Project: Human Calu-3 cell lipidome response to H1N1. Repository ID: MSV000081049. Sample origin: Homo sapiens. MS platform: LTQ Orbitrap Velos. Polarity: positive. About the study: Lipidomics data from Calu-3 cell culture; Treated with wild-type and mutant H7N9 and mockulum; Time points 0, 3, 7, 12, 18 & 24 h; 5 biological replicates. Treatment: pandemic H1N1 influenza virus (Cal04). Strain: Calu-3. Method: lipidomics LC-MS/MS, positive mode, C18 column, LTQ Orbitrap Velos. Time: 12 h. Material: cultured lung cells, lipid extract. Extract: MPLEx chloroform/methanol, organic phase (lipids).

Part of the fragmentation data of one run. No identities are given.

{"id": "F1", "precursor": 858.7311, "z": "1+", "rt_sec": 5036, "mz_array": [183.9912,185.0693,841.5894,798.5718], "intensity_array": [1.000,0.046,0.040,0.031]}

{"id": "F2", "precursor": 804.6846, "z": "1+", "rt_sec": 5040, "mz_array": [183.9804,786.5680,787.5621,745.2653,591.4019,619.6592,185.0739], "intensity_array": [1.000,0.152,0.109,0.106,0.083,0.038,0.034]}

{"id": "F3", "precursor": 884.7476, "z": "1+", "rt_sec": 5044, "mz_array": [183.9976,866.5748,824.6494,867.5037,825.7798,826.8387,875.3196], "intensity_array": [1.000,0.181,0.092,0.064,0.046,0.031,0.030]}

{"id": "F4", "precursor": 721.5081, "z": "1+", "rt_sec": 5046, "mz_array": [703.2075,184.0471,533.4147,325.2422,704.0840,575.4003,686.3169,563.7463,661.4484,685.3485,679.5518,675.7407,465.4142,691.5083,665.4600,623.4086,595.5009,660.7892,573.3712,638.9690,636.1299,577.3813], "intensity_array": [1.000,0.713,0.373,0.223,0.207,0.203,0.172,0.168,0.148,0.147,0.139,0.138,0.133,0.129,0.123,0.120,0.119,0.118,0.113,0.113,0.109,0.103]}

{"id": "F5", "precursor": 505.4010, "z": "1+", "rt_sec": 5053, "mz_array": [505.3991,487.3545,488.3026,496.8008,445.1909,447.2460,469.3329,446.3028,417.3370,249.1165,379.2846,411.3271,371.2730,463.2357,225.1591,459.4497,335.3150,478.4538,429.5073,416.2508,489.1175,392.4813], "intensity_array": [1.000,0.761,0.358,0.287,0.202,0.127,0.058,0.053,0.044,0.042,0.040,0.040,0.039,0.038,0.038,0.035,0.035,0.034,0.033,0.032,0.031,0.031]}

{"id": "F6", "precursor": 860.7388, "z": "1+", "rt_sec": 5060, "mz_array": [183.9522,842.7401,843.6309,184.9985,800.7781,802.1705,773.6150,817.6577,830.4993,824.7523,772.2831,186.0439,832.8868,675.8320,602.5818,789.3597,736.6960,425.2823,385.4757,781.8281,664.8149,775.5725], "intensity_array": [1.000,0.308,0.203,0.164,0.148,0.148,0.132,0.103,0.084,0.077,0.071,0.066,0.062,0.055,0.052,0.050,0.044,0.035,0.033,0.033,0.033,0.032]}

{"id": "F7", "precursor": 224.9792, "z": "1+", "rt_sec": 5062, "mz_array": [206.1481,189.0953,183.1102,207.2424,204.9244,193.2013,165.1805,197.2043,155.0536,182.0866,162.9701,177.8214,166.2055], "intensity_array": [1.000,0.470,0.277,0.220,0.142,0.125,0.112,0.110,0.109,0.101,0.074,0.056,0.049]}

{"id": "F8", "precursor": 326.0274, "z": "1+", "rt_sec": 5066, "mz_array": [266.9894,266.0057,224.9789,223.9782,222.9938], "intensity_array": [1.000,0.431,0.345,0.062,0.034]}

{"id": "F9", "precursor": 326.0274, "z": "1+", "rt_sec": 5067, "mz_array": [266.0098,266.9609,308.1895,307.2908,309.1127,265.0160,233.2283,284.0535], "intensity_array": [1.000,0.365,0.089,0.072,0.046,0.044,0.042,0.030]}

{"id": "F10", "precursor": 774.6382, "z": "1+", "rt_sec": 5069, "mz_array": [184.0254,731.5743,756.8934,756.1890,185.1125,714.4161,689.5115,747.4042], "intensity_array": [1.000,0.186,0.130,0.057,0.053,0.046,0.039,0.030]}

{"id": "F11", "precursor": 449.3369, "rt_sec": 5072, "mz_array": [224.9779,266.9852,304.9451,266.0064,149.0243,408.0452,434.9521,106.8803,354.8756,99.1189,264.0041,430.0665,205.9570,277.1386,118.9021], "intensity_array": [1.000,0.826,0.679,0.574,0.513,0.397,0.354,0.352,0.333,0.320,0.319,0.290,0.273,0.266,0.265]}

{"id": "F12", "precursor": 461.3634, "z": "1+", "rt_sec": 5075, "mz_array": [443.3625,444.2842,401.1174,403.1679,303.2520,452.9541,402.1995,387.3993,404.2347,417.3184,418.2527,415.1518,321.3283,376.2027,429.2892,419.2441,425.3455,307.3192,289.2527,416.2878,384.2686,349.2126], "intensity_array": [1.000,0.391,0.371,0.286,0.251,0.201,0.158,0.138,0.121,0.114,0.091,0.091,0.087,0.087,0.085,0.084,0.078,0.076,0.075,0.072,0.070,0.069]}

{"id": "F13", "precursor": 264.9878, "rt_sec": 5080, "mz_array": [222.9768,264.9873,223.9784,224.9790,221.9929,247.9723], "intensity_array": [1.000,0.815,0.472,0.144,0.085,0.044]}

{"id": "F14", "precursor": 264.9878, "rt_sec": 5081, "mz_array": [247.2708,205.1374,246.1569,177.2126,207.0179,219.2024,248.1422,208.0876,222.1346,218.1301,195.1755,209.1965,206.2026,223.1997,181.1106,167.1635,183.1571,135.0897,237.1839,201.1803,185.1001,138.0748], "intensity_array": [1.000,0.148,0.148,0.120,0.119,0.110,0.101,0.083,0.080,0.080,0.074,0.066,0.064,0.064,0.060,0.057,0.046,0.044,0.044,0.043,0.040,0.030]}

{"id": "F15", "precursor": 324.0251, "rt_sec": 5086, "mz_array": [263.9644,264.9475,306.2318,305.2391,307.1912,232.0087,296.1293,267.0502,226.1590,282.1320,208.0516,266.1288,321.2686,246.1363,248.1543,280.0938,179.0912,212.2333,281.1284,236.1045,142.1028], "intensity_array": [1.000,0.613,0.442,0.260,0.113,0.091,0.064,0.059,0.055,0.048,0.048,0.042,0.041,0.039,0.038,0.037,0.036,0.034,0.033,0.033,0.030]}

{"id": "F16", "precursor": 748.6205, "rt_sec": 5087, "mz_array": [183.9814,748.6111,730.6283,185.0538,688.2826,729.8210,689.7598,705.2516,739.3562,731.6080,704.0890,662.9186,685.5795,740.0967,712.9288,364.2244,491.2774,186.0891,506.5864,470.4514], "intensity_array": [1.000,0.781,0.227,0.146,0.139,0.093,0.080,0.075,0.071,0.063,0.055,0.055,0.053,0.046,0.044,0.043,0.039,0.037,0.035,0.033]}

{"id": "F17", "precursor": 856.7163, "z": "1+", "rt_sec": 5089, "mz_array": [183.9786,797.6874,796.5087,592.5677], "intensity_array": [1.000,0.078,0.042,0.032]}

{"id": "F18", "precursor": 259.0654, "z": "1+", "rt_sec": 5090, "mz_array": [241.1229,217.1355,199.0915,215.1581,240.2558,177.2233,212.9756,242.1989,201.1141,214.1648,230.1824,247.1129,72.0415,90.1232,185.1619,149.1335,174.1402,216.0889,164.1598,159.1410,198.2249,160.9842], "intensity_array": [1.000,0.608,0.417,0.248,0.197,0.165,0.158,0.151,0.139,0.138,0.133,0.126,0.123,0.118,0.118,0.115,0.111,0.089,0.084,0.073,0.069,0.055]}

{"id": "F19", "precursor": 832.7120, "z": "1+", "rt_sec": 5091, "mz_array": [183.9897,814.5844,185.0136,815.4669,355.1591,772.5679,773.5625,576.5726,185.9522], "intensity_array": [1.000,0.134,0.099,0.083,0.067,0.048,0.039,0.034,0.032]}

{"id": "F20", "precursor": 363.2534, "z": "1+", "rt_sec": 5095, "mz_array": [345.1737,302.9607,247.0318,99.1148,305.1234,265.1470,346.2680,307.1400,304.0555,149.0428,275.1861,195.1346,317.2158,322.0843,330.9916,285.2643,328.1679,327.1276,302.1762,347.2062,320.9573,277.9615], "intensity_array": [1.000,0.973,0.854,0.332,0.311,0.228,0.188,0.185,0.140,0.117,0.094,0.090,0.084,0.082,0.069,0.068,0.065,0.065,0.059,0.058,0.057,0.054]}

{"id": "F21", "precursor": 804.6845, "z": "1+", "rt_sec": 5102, "mz_array": [184.0093,745.3788,786.8413,591.3348,787.6552,185.0398,621.6133,663.6802,547.7290,185.9785,746.7339,608.3597,724.3782], "intensity_array": [1.000,0.226,0.130,0.120,0.081,0.065,0.047,0.041,0.038,0.036,0.034,0.032,0.030]}

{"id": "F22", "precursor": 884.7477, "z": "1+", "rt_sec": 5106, "mz_array": [183.9796,866.6416,825.6832,867.6438,824.6134,799.6577,602.6523,797.7374,826.6260], "intensity_array": [1.000,0.198,0.079,0.071,0.058,0.037,0.035,0.034,0.033]}

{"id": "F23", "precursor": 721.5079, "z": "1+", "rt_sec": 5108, "mz_array": [184.0724,703.5906,661.4336,702.8284,704.4094,595.3726,685.4771,691.0244,594.3357,511.3851,660.5636,633.3925,677.3473,397.3372,575.7076,441.3648,537.5491,571.6572,663.6740,679.4941,281.2237,482.3780], "intensity_array": [1.000,0.564,0.479,0.371,0.281,0.199,0.181,0.176,0.167,0.163,0.151,0.134,0.118,0.117,0.107,0.096,0.091,0.090,0.089,0.087,0.082,0.080]}

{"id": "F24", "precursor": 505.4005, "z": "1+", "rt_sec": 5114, "mz_array": [487.4081,488.2951,445.1837,447.3364,496.9577,461.3417,420.3207,469.4149,459.2790,379.2534,462.3690,411.3389,446.2817,431.5309,489.0358,458.4608,335.0768,421.4083,355.2693,429.4693,193.1667,179.0196], "intensity_array": [1.000,0.376,0.263,0.218,0.186,0.080,0.079,0.062,0.060,0.059,0.058,0.052,0.051,0.044,0.044,0.041,0.036,0.035,0.035,0.033,0.031,0.030]}

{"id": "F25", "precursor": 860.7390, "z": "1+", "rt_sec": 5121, "mz_array": [184.0544,842.4218,185.0860,843.5858,186.0597,817.0007,778.5239,736.7794,801.6080,604.0309,714.6255,789.9480,852.9712,786.5322,594.5719,765.6882,578.3094,825.8125,802.9656,773.7812,815.4387,589.6406], "intensity_array": [1.000,0.369,0.298,0.182,0.123,0.091,0.085,0.079,0.069,0.068,0.067,0.062,0.060,0.058,0.057,0.055,0.055,0.054,0.053,0.049,0.047,0.045]}

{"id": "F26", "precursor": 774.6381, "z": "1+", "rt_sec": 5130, "mz_array": [184.0109,731.6573,756.8586,633.5825,757.6505,414.3695,756.1865], "intensity_array": [1.000,0.125,0.065,0.054,0.048,0.032,0.031]}

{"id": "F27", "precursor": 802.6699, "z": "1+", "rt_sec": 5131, "mz_array": [184.0031,784.4943,742.8273,759.4368], "intensity_array": [1.000,0.081,0.061,0.036]}

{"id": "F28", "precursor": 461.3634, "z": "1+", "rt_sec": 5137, "mz_array": [443.2394,444.3426,401.2267,303.2188,403.1554,289.1153,400.4224,141.1397,445.3040,452.5068,419.3678,405.1342,307.2415,402.2417,399.2650,418.1440,155.1893,329.1703,431.2205,459.2324,377.0671,420.0378], "intensity_array": [1.000,0.517,0.385,0.301,0.254,0.232,0.177,0.157,0.136,0.136,0.115,0.101,0.097,0.093,0.092,0.091,0.090,0.087,0.085,0.084,0.074,0.072]}

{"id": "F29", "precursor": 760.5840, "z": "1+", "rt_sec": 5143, "mz_array": [184.0056,742.6741,547.3485,743.5735,281.0638,619.6426,505.1241,700.6078,504.1418,283.0354,741.8896], "intensity_array": [1.000,0.133,0.111,0.088,0.059,0.049,0.049,0.040,0.039,0.038,0.034]}

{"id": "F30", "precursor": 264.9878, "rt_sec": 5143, "mz_array": [222.9766,264.9871,223.9782,224.9789,221.9926,247.9719], "intensity_array": [1.000,0.812,0.475,0.147,0.087,0.043]}

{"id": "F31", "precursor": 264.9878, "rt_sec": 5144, "mz_array": [247.0886,181.0283,222.2104,247.9467,165.0608,204.9272,167.1771,219.0652,209.0820,237.2115,236.1455,177.1094,172.9240,99.0884,206.8878,229.2551,139.0489,148.0824,137.1546,176.1632], "intensity_array": [1.000,0.208,0.207,0.120,0.108,0.097,0.092,0.082,0.076,0.076,0.068,0.052,0.051,0.048,0.048,0.047,0.040,0.037,0.036,0.031]}

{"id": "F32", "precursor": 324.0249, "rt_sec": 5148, "mz_array": [264.0320,264.9706,305.2607,306.2016,281.2038,307.0704,212.0241,282.1667,263.2418,267.2233,296.1129,261.0124,288.2320,273.2644,277.2493,255.0744], "intensity_array": [1.000,0.360,0.284,0.253,0.110,0.101,0.069,0.059,0.050,0.050,0.047,0.046,0.044,0.043,0.042,0.031]}

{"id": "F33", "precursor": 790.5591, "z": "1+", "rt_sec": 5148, "mz_array": [184.0732,185.0766,133.0857,128.1071,649.5112,186.0775], "intensity_array": [1.000,0.116,0.076,0.055,0.043,0.037]}

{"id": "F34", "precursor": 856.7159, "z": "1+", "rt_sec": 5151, "mz_array": [183.9819,797.6802,838.8981], "intensity_array": [1.000,0.065,0.060]}

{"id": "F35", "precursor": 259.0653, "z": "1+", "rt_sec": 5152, "mz_array": [241.1571,217.0478,199.0776,242.2535,201.1493,198.1698,203.1232,151.8343,215.0984,90.0899,222.9542,109.0751,156.9745,213.1357,189.1302,120.9959,154.9744,227.1213,175.1698,177.1208,111.1468,159.1698], "intensity_array": [1.000,0.537,0.489,0.281,0.206,0.143,0.136,0.117,0.111,0.100,0.098,0.091,0.086,0.081,0.080,0.063,0.057,0.054,0.053,0.049,0.049,0.048]}

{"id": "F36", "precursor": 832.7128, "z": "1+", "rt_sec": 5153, "mz_array": [183.9879,184.9603,773.5598,814.6633,815.6365,745.6479,772.4014,823.6980,481.3015,698.5442,649.4803], "intensity_array": [1.000,0.115,0.112,0.111,0.100,0.053,0.036,0.035,0.035,0.033,0.031]}

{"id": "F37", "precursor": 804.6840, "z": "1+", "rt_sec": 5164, "mz_array": [183.9490,787.5629,591.4013,786.4641,621.6007,745.5969,662.4353,185.1048,744.5072,746.4323,663.4863,768.5247,777.0388], "intensity_array": [1.000,0.194,0.136,0.103,0.072,0.062,0.056,0.054,0.046,0.039,0.037,0.035,0.031]}

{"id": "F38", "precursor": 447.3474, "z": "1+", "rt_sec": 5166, "mz_array": [289.0365,141.0564,307.1089,429.3244,387.1168,148.9042], "intensity_array": [1.000,0.603,0.363,0.142,0.076,0.046]}

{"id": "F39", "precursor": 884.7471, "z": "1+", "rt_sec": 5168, "mz_array": [183.9836,866.9071,825.6807,824.6029,600.6076,867.6680,627.6547,826.6344,701.8273], "intensity_array": [1.000,0.138,0.081,0.074,0.053,0.046,0.036,0.033,0.032]}

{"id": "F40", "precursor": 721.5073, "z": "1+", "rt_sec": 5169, "mz_array": [703.5101,184.0406,702.7941,533.4924,661.5172,184.8533,449.3012,571.4305,677.6147,663.2559,605.3271,665.2874,689.2954,660.8525,603.2481,463.4882,511.4900,690.9464,397.3043,539.1456,595.5637,698.9437], "intensity_array": [1.000,0.896,0.400,0.301,0.233,0.207,0.190,0.186,0.163,0.152,0.146,0.127,0.120,0.120,0.117,0.116,0.107,0.106,0.096,0.095,0.089,0.086]}

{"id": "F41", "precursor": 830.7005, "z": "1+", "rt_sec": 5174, "mz_array": [183.9977,812.5723], "intensity_array": [1.000,0.056]}

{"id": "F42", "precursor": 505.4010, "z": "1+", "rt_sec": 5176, "mz_array": [487.4392,445.1814,496.9036,488.2662,447.3663,496.2669,417.2520,461.0095,469.2505,421.1831,463.6946,446.0139,375.2370,489.0775,486.6706,470.3050,473.3964,443.3733,428.4435,461.9486,235.1165,477.5485], "intensity_array": [1.000,0.581,0.417,0.388,0.249,0.203,0.184,0.167,0.135,0.100,0.090,0.089,0.082,0.080,0.076,0.073,0.073,0.067,0.063,0.060,0.058,0.054]}

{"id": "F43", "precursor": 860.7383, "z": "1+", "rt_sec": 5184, "mz_array": [183.9658,860.7356,843.7458,842.7299,185.1144,802.0620,775.5618,800.2316,185.9667,846.3107,817.8955,824.4828,828.4514,671.0695,800.9635,774.4529,675.7734,686.4210,575.7510,802.9629,818.8253,728.6320], "intensity_array": [1.000,0.756,0.279,0.247,0.217,0.122,0.084,0.072,0.065,0.061,0.054,0.054,0.049,0.047,0.047,0.045,0.044,0.043,0.041,0.040,0.039,0.037]}

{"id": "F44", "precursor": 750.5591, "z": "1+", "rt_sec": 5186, "mz_array": [184.0731,185.0768,400.9973,186.0774,387.2886,398.9961,399.9963,361.2754,316.9020], "intensity_array": [1.000,0.204,0.162,0.099,0.088,0.058,0.052,0.040,0.035]}

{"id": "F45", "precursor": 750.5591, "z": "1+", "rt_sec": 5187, "mz_array": [184.0200,707.5211,691.9821,731.8094,732.6172,690.3438,733.5947,689.5348,375.0909,627.6217,714.3208,522.0107,390.4531,693.3063,724.2275,567.6537,705.4897,706.6454,664.1909,665.0039,680.3987,629.7076], "intensity_array": [1.000,0.754,0.707,0.699,0.651,0.558,0.316,0.274,0.256,0.256,0.218,0.193,0.180,0.170,0.160,0.155,0.154,0.150,0.146,0.144,0.135,0.133]}

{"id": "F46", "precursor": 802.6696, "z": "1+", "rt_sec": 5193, "mz_array": [183.9813,784.5975,759.5074,546.4965,785.5192,774.1207], "intensity_array": [1.000,0.136,0.105,0.043,0.040,0.030]}

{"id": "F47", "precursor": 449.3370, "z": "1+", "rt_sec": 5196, "mz_array": [431.2979,389.0639,432.0712,391.0840,142.1677,390.1426,406.0502,413.3542,290.1662,403.2243,141.0923,361.1485,319.2307,407.4065,291.1790,309.2532,421.6615,414.1775,364.1777,373.0130,432.9035,350.2337], "intensity_array": [1.000,0.550,0.312,0.259,0.162,0.146,0.143,0.139,0.135,0.127,0.121,0.114,0.105,0.103,0.101,0.095,0.093,0.088,0.088,0.073,0.073,0.071]}

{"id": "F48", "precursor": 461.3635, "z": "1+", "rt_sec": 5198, "mz_array": [443.3720,444.2468,401.1642,403.2210,303.1571,289.1906,417.1172,402.1820,405.2430,141.1450,373.2437,387.2203,442.4451,155.1435,419.2593,255.1782,233.1736,452.3702,415.2455,397.9312,307.2206,179.0511], "intensity_array": [1.000,0.836,0.424,0.402,0.206,0.206,0.194,0.192,0.173,0.159,0.158,0.128,0.127,0.121,0.116,0.116,0.113,0.110,0.107,0.102,0.093,0.090]}

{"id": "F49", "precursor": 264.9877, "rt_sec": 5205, "mz_array": [222.9769,264.9873,223.9784,224.9791,221.9928,247.9720], "intensity_array": [1.000,0.844,0.517,0.163,0.088,0.047]}

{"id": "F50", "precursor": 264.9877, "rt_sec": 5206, "mz_array": [247.2754,204.9058,207.1325,219.2005,181.2135,222.1901,221.1253,248.2996,206.2578,236.0772,109.0861,81.1079,161.0354,135.0911,223.2101,191.1793,149.0398,95.1044,195.2500,237.0758,155.1129,167.0599], "intensity_array": [1.000,0.251,0.131,0.116,0.109,0.105,0.071,0.070,0.056,0.055,0.054,0.046,0.046,0.045,0.042,0.039,0.038,0.036,0.035,0.034,0.034,0.034]}

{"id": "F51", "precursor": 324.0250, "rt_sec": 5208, "mz_array": [263.9673,264.9335,306.1527,305.3143,287.2871,307.1830,281.0828,239.0616,179.1282,204.2043,288.3118,266.0498,280.0990,137.1317,186.0244,293.8203,220.0444], "intensity_array": [1.000,0.566,0.561,0.287,0.173,0.112,0.091,0.081,0.059,0.047,0.044,0.042,0.037,0.036,0.036,0.035,0.031]}

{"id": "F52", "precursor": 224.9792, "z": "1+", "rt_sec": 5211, "mz_array": [207.1877,155.1472,166.1824,208.1880,218.0336,83.0920,151.1376,182.1053,139.0218,136.9546,150.1405], "intensity_array": [1.000,0.682,0.655,0.578,0.505,0.318,0.288,0.192,0.159,0.136,0.122]}

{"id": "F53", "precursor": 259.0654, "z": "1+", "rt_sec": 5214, "mz_array": [241.1692,217.0544,199.0645,242.1592,231.1815,213.0582,215.0048,240.2267,156.9746,90.0361,186.1671,159.0690,195.1577,230.2831,200.1013,135.1088,216.1463,233.8717,225.2121,193.1470,185.1841,175.0435], "intensity_array": [1.000,0.354,0.259,0.215,0.205,0.160,0.156,0.156,0.154,0.146,0.082,0.081,0.080,0.059,0.052,0.052,0.052,0.049,0.048,0.048,0.041,0.038]}

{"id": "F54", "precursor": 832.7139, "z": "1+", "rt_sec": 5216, "mz_array": [184.0110,814.8066,185.0265,773.5836,815.6320,745.6758,772.6641,355.1281,823.1924], "intensity_array": [1.000,0.085,0.085,0.073,0.066,0.052,0.047,0.042,0.037]}

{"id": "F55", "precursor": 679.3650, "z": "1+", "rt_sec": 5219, "mz_array": [623.4473,661.4786,660.5248,669.9509,641.1174,618.8074,357.2203,612.8598,437.2613,567.4175,594.2157,158.0668,577.6669,658.9639,608.5598,423.3151,643.3539,519.5246,238.9983,505.4673,453.4926,638.1102], "intensity_array": [1.000,0.672,0.520,0.192,0.191,0.127,0.126,0.115,0.111,0.109,0.108,0.104,0.092,0.086,0.084,0.082,0.082,0.081,0.080,0.079,0.077,0.075]}

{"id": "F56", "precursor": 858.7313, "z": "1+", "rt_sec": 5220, "mz_array": [183.9712,841.2528,184.9803], "intensity_array": [1.000,0.044,0.031]}

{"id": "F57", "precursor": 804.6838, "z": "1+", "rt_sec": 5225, "mz_array": [183.9913,745.4882,787.6196,786.7163,591.3969,663.5380,744.4728,741.0621,566.5305,621.7979,795.4711], "intensity_array": [1.000,0.167,0.152,0.148,0.131,0.078,0.064,0.042,0.033,0.033,0.032]}

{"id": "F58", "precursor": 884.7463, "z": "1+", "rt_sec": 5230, "mz_array": [183.9570,867.6008,824.4902,799.6628,866.5710,825.7823,601.6329,826.9381,628.5440,841.3452,504.4332,600.6602,865.7258,701.7357], "intensity_array": [1.000,0.088,0.086,0.070,0.068,0.057,0.049,0.046,0.043,0.039,0.038,0.037,0.035,0.031]}

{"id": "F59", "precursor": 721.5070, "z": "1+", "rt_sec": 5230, "mz_array": [184.0731,133.0859,185.0769,291.2320,247.2055,186.0781,121.0650,177.1125,207.9697,165.0912,147.0798], "intensity_array": [1.000,0.277,0.179,0.151,0.120,0.061,0.045,0.045,0.042,0.040,0.036]}

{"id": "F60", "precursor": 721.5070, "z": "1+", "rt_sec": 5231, "mz_array": [705.5143,704.4128,662.4906,184.1293,703.5782,686.2719,664.3829,661.5985,551.5320,534.4602,692.7095,713.5105,638.0721,441.4558,512.4452,619.9391,648.6044,637.2242,701.0463,208.9982,596.4257,465.0994], "intensity_array": [1.000,0.416,0.343,0.179,0.174,0.128,0.096,0.093,0.073,0.069,0.064,0.062,0.061,0.060,0.056,0.053,0.048,0.047,0.046,0.044,0.044,0.044]}

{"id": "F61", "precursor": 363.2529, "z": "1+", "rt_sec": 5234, "mz_array": [247.0838,345.1456,302.9875,363.2499,305.0659,148.9525,346.2217,265.1677,307.1967,195.1234,317.2292,304.0685,319.2690,321.1234,277.9570,320.0205,275.2215,327.2074,266.2421,322.0186,301.1482,245.0650], "intensity_array": [1.000,0.675,0.675,0.660,0.246,0.222,0.208,0.170,0.126,0.113,0.102,0.101,0.097,0.093,0.083,0.070,0.068,0.058,0.056,0.050,0.045,0.044]}

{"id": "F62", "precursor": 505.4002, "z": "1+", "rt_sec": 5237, "mz_array": [487.3637,445.1588,496.6985,488.3076,447.1754,469.3391,473.1892,429.3584,463.2172,379.3590,431.5183,423.1763,462.2855,461.3443,427.3113,459.3326,448.0013,419.7182,428.2025,386.2214,393.2551,253.0919], "intensity_array": [1.000,0.400,0.320,0.320,0.161,0.116,0.105,0.098,0.081,0.067,0.064,0.063,0.061,0.061,0.061,0.057,0.054,0.054,0.049,0.045,0.040,0.039]}

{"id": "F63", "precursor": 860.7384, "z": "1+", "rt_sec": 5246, "mz_array": [184.0085,842.1586,842.9871,184.9853,843.7605,800.3910,773.7388,801.0409,802.1090,604.4246,185.9993,775.6132,578.3795,825.9105,504.3776,765.6919,816.7932,822.0410,595.8947,817.5591,476.5642,624.8286], "intensity_array": [1.000,0.315,0.256,0.224,0.173,0.159,0.126,0.117,0.114,0.114,0.095,0.087,0.064,0.064,0.062,0.056,0.054,0.052,0.048,0.047,0.047,0.046]}
